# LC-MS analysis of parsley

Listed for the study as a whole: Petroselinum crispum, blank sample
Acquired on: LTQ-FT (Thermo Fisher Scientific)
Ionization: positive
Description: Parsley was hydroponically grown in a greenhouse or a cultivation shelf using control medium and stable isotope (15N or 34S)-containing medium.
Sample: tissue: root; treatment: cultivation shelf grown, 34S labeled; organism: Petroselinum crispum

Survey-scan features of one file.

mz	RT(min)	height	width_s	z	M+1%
560.3197	61.95	2.2e4	16	-	-
167.9322	61.95	2.1e4	14	-	-
480.3979	61.95	2.1e4	14	-	-
226.7866	61.95	2.1e4	8	-	-
612.6438	61.95	2.1e4	16	-	-
959.6711	61.95	2.0e4	18	-	-
380.2822	61.95	2.0e4	8	-	-
569.2951	61.95	2.0e4	16	-	-
227.7483	61.95	1.9e4	8	-	-
227.5861	61.95	1.9e4	11	-	-
148.3511	61.95	1.9e4	12	-	-
560.3368	61.95	1.9e4	18	-	-
502.2382	61.95	1.9e4	18	-	-
518.4617	61.95	1.8e4	16	-	-
736.6054	61.95	1.8e4	18	-	-
261.9339	61.95	1.8e4	12	-	-
409.2306	61.95	1.8e4	16	-	-
188.8651	61.95	1.8e4	13	-	-
675.7469	61.95	1.8e4	18	-	-
1133.4083	61.95	1.8e4	8	-	-
1381.0827	61.95	1.8e4	15	-	-
381.0087	61.95	1.7e4	18	-	-
575.3488	61.95	1.7e4	9	-	-
1104.8839	61.95	1.6e4	20	-	-
1132.5108	61.99	1.1e5	10	1	78
227.4665	61.99	1.1e5	9	-	-
126.2691	61.99	1.1e5	11	-	-
162.3800	61.99	1.1e5	11	-	-
142.0042	61.99	1.1e5	9	-	-
444.8740	61.99	1.0e5	7	-	-
167.8450	61.99	1.0e5	10	-	-
167.7577	61.99	7.7e4	10	-	-
188.9768	61.99	7.4e4	9	3	28
105.7224	61.99	7.4e4	10	-	-
310.1351	61.99	7.4e4	10	-	-
142.0034	61.99	7.4e4	11	-	-
262.1473	61.99	7.2e4	10	-	-
411.1481	61.99	6.9e4	10	-	-
162.3597	61.99	6.6e4	8	-	-
126.2813	61.99	6.6e4	8	-	-
310.4027	61.99	6.6e4	10	-	-
105.4803	61.99	6.5e4	10	-	-
227.1066	61.99	6.5e4	6	-	-
261.9564	61.99	6.5e4	10	-	-
105.7572	61.99	6.1e4	12	-	-
168.2830	61.99	6.1e4	10	-	-
569.2838	61.99	6.0e4	13	1	41
103.3950	61.99	5.8e4	12	-	-
168.1953	61.99	5.3e4	10	-	-
167.9328	61.99	5.2e4	11	-	-
141.9406	61.99	5.1e4	13	-	-
168.1078	61.99	4.8e4	11	-	-
568.1935	61.99	4.7e4	16	1	24
283.8842	61.99	4.6e4	11	-	-
568.1854	61.99	4.6e4	14	-	-
310.4339	61.99	4.2e4	12	-	-
262.3607	61.99	4.1e4	12	-	-
568.1903	61.99	4.0e4	14	1	28
262.1695	61.99	3.9e4	12	-	-
310.7020	61.99	3.7e4	12	-	-
126.2319	61.99	3.7e4	8	-	-
162.2780	61.99	3.6e4	8	-	-
568.1729	61.99	3.5e4	14	-	-
168.0203	61.99	3.5e4	11	-	-
103.3867	61.99	3.5e4	8	-	-
378.0522	61.99	3.4e4	12	-	-
568.1810	61.99	3.4e4	16	-	-
142.2536	61.99	3.3e4	13	-	-
1137.4077	61.99	3.3e4	8	-	-
1127.5836	61.99	3.3e4	8	-	-
126.1703	61.99	3.3e4	8	-	-
568.1770	61.99	3.3e4	14	-	-
226.9465	61.99	3.1e4	8	-	-
568.1692	61.99	3.1e4	16	-	-
113.4529	61.99	3.0e4	11	-	-
129.6264	61.99	3.0e4	11	-	-
568.1652	61.99	3.0e4	14	3	52
129.6784	61.99	2.8e4	13	-	-
568.1613	61.99	2.8e4	14	3	55
378.7313	61.99	2.7e4	8	-	-
126.4177	61.99	2.7e4	8	-	-
162.6260	61.99	2.7e4	8	-	-
568.1534	61.99	2.6e4	14	-	-
1137.3440	61.99	2.6e4	8	-	-
136.3490	61.99	2.6e4	12	-	-
148.2828	61.99	2.5e4	12	-	-
568.1455	61.99	2.3e4	16	-	-
129.6256	61.99	2.3e4	11	-	-
568.1374	61.99	2.2e4	14	-	-
103.4281	61.99	2.2e4	8	-	-
136.2974	61.99	2.2e4	12	-	-
568.1335	61.99	2.1e4	16	3	53
283.3841	61.99	2.1e4	13	-	-
568.1257	61.99	2.1e4	14	3	58
567.9989	61.99	1.8e4	16	3	165
568.1178	61.99	1.7e4	16	3	52
129.7311	61.99	1.6e4	13	-	-
561.3287	61.99	1.6e4	11	-	-
568.1014	62.03	5.7e4	14	-	-
568.3943	62.03	5.4e4	22	1	40
576.5154	62.03	4.8e4	14	-	-
565.1981	62.03	2.4e4	18	-	-
1136.0078	62.03	2.3e4	18	-	-
560.2520	62.06	3.7e4	20	-	-
576.4797	62.06	3.5e4	22	-	-
602.2980	62.06	2.4e4	31	-	-
760.3220	62.15	2.7e4	12	-	-
244.1917	62.23	2.4e4	15	1	15
552.2562	62.26	8.5e4	13	1	20
729.2852	62.26	2.8e4	14	1	26
745.2780	62.38	7.5e4	15	1	21
788.3102	62.47	7.5e4	15	-	-
785.3123	62.47	5.4e4	15	-	-
608.2660	62.47	5.1e4	18	1	17
582.2667	62.47	2.9e4	12	1	19
656.3040	62.51	4.6e4	15	1	20
686.1880	62.51	2.3e4	18	1	20
626.2568	62.51	1.6e4	20	1	24
306.2436	62.55	2.0e4	13	1	14
668.1773	62.55	2.0e4	15	1	20
646.2830	62.64	3.3e4	31	1	19
651.1578	62.68	5.3e4	220	1	20
800.2841	62.73	7.1e4	18	1	33
644.2675	62.73	3.2e4	69	1	20
598.2813	62.77	6.2e4	13	1	19
630.2877	62.77	4.4e4	16	1	18
744.2839	62.81	6.1e4	16	1	19
509.2337	62.98	2.5e4	15	1	13
836.3952	63.03	1.7e4	13	1	31
580.2510	63.07	4.7e4	13	1	18
387.2286	63.11	8.6e4	16	1	20
612.2771	63.11	5.9e4	16	1	19
664.3204	63.11	3.3e4	13	1	21
642.2880	63.11	2.4e4	16	1	20
743.2818	63.20	2.9e4	16	-	-
758.2996	63.24	2.3e4	18	1	24
543.2356	63.24	1.9e4	16	1	24
727.2864	63.29	7.4e4	16	1	28
552.2554	63.37	5.8e4	18	1	18
582.2862	63.37	4.6e4	16	1	17
811.4505	63.37	3.7e4	13	1	26
630.2873	63.46	5.6e4	16	1	18
584.2469	63.46	3.0e4	21	1	23
726.2725	63.50	8.7e4	16	1	26
566.2544	63.50	7.0e4	16	1	21
599.2643	63.59	3.3e4	16	-	-
316.2853	63.59	2.3e4	13	1	13
396.2013	63.59	1.8e4	16	1	13
559.2446	63.68	6.6e4	19	2	49
628.2715	63.73	3.9e4	16	1	22
600.2761	63.77	4.4e4	19	1	20
673.2554	63.77	3.3e4	14	1	19
324.2079	63.77	1.7e4	188	-	-
405.2389	63.82	7.3e4	24	1	20
437.2654	63.82	3.9e4	16	1	14
760.3144	63.86	2.8e4	14	1	24
792.3413	63.91	1.8e4	16	1	25
844.4246	64.00	5.9e4	13	1	34
299.6340	64.04	2.8e4	16	2	22
584.2817	64.09	1.1e5	24	1	24
742.2688	64.09	1.6e4	18	1	23
394.1572	64.13	2.7e4	16	-	-
690.3098	64.13	2.0e4	26	1	21
570.2864	64.17	3.2e4	16	1	16
445.3075	64.22	3.0e4	13	1	16
658.2826	64.30	1.1e5	28	1	27
588.2769	64.34	8.7e4	25	1	21
727.2868	64.34	6.2e4	15	1	32
608.2657	64.34	5.1e4	17	1	18
380.1900	64.38	2.8e4	15	1	11
608.2467	64.42	1.8e4	15	-	-
526.7309	64.51	6.9e4	18	2	48
633.4021	64.51	3.0e4	13	1	23
483.1361	64.51	1.8e4	13	1	11
957.5097	64.55	7.9e4	13	1	35
518.7446	64.55	3.3e4	18	2	45
795.4556	64.55	1.9e4	15	1	34
501.1330	64.55	1.7e4	18	1	19
656.2666	64.77	3.4e4	16	1	21
752.3359	64.77	2.4e4	16	1	26
566.2349	64.95	3.6e4	16	1	20
568.2702	64.95	1.9e4	16	-	-
550.2599	64.95	1.6e4	16	1	16
660.2986	65.00	3.4e4	14	1	16
559.2453	65.09	6.6e4	19	2	49
611.2817	65.13	1.0e5	19	1	31
628.2720	65.18	7.3e4	16	1	22
519.2716	65.18	4.1e4	19	1	18
729.2822	65.22	1.0e5	19	1	30
606.2496	65.22	4.4e4	16	1	22
657.2984	65.22	3.7e4	16	1	18
572.2817	65.31	1.8e4	17	1	18
324.2077	65.35	1.7e4	57	-	-
387.3377	65.45	4.4e4	14	1	18
640.2715	65.50	5.4e4	17	1	24
674.3134	65.55	6.3e4	20	1	28
836.3947	65.69	1.9e4	14	1	33
622.2615	65.69	1.9e4	19	1	21
574.2975	65.73	8.6e4	16	1	21
630.2876	65.73	3.7e4	16	1	19
